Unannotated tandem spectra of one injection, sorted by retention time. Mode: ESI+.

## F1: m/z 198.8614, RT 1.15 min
* 82.945 -> 1000
* 80.948 -> 544

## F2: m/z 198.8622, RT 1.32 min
* 82.945 -> 1000
* 80.948 -> 389

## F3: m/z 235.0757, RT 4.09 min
* 179.106 -> 112
* 179.013 -> 700
* 161.002 -> 1000
* 158.003 -> 58

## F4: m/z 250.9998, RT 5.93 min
* 206.005 -> 176
* 205.919 -> 40
* 195.138 -> 55
* 195.123 -> 135
* 195.088 -> 152
* 174.992 -> 1000
* 98.984 -> 717

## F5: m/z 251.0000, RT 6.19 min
* 205.999 -> 171
* 195.123 -> 116
* 195.088 -> 204
* 174.992 -> 1000
* 98.984 -> 702

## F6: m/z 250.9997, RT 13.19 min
* 205.999 -> 220
* 205.914 -> 44
* 202.162 -> 40
* 195.138 -> 80
* 195.122 -> 66
* 195.101 -> 41
* 195.088 -> 166
* 174.992 -> 1000
* 98.984 -> 733

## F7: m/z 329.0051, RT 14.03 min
* 252.997 -> 1000
* 252.003 -> 96
* 251.000 -> 532
* 206.008 -> 95
* 195.138 -> 47
* 195.088 -> 82
* 176.989 -> 155
* 174.992 -> 307
* 98.984 -> 105

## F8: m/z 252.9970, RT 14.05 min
* 250.309 -> 72
* 206.007 -> 451
* 205.922 -> 85
* 202.165 -> 109
* 199.926 -> 65
* 198.026 -> 44
* 195.138 -> 214
* 195.123 -> 122
* 195.101 -> 79
* 195.088 -> 311
* 194.974 -> 88
* 176.989 -> 698
* 174.992 -> 676
* 168.837 -> 50
* 162.921 -> 47
* 160.166 -> 45
* 160.127 -> 48
* 155.859 -> 51
* 147.000 -> 53
* 98.984 -> 1000
* 88.861 -> 54
* 64.953 -> 41
* 56.041 -> 45

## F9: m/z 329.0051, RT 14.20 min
* 273.819 -> 125
* 252.997 -> 1000
* 252.003 -> 87
* 251.000 -> 548
* 206.008 -> 101
* 195.138 -> 52
* 195.088 -> 69
* 176.989 -> 135
* 174.992 -> 303
* 98.984 -> 95

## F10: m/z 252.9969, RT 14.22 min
* 243.875 -> 51
* 239.920 -> 48
* 219.245 -> 55
* 206.879 -> 60
* 206.014 -> 74
* 206.005 -> 427
* 205.919 -> 75
* 202.163 -> 100
* 199.932 -> 56
* 195.138 -> 183
* 195.123 -> 162
* 195.088 -> 303
* 178.053 -> 48
* 176.989 -> 674
* 174.992 -> 740
* 144.113 -> 51
* 124.942 -> 55
* 109.046 -> 68
* 98.984 -> 1000
* 83.029 -> 51
* 82.017 -> 52
* 61.911 -> 45

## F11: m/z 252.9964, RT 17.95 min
* 206.003 -> 57
* 176.989 -> 658
* 175.995 -> 44
* 174.992 -> 665
* 98.984 -> 1000

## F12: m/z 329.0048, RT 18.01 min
* 252.996 -> 1000
* 252.003 -> 73
* 251.000 -> 540
* 176.989 -> 181
* 174.992 -> 377
* 98.984 -> 165

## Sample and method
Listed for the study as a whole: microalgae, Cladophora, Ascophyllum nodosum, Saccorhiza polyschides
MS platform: LTQ Orbitrap
Sample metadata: strain: CCAP 849-1; material: microalgal culture extract; extract: ethyl acetate
Study: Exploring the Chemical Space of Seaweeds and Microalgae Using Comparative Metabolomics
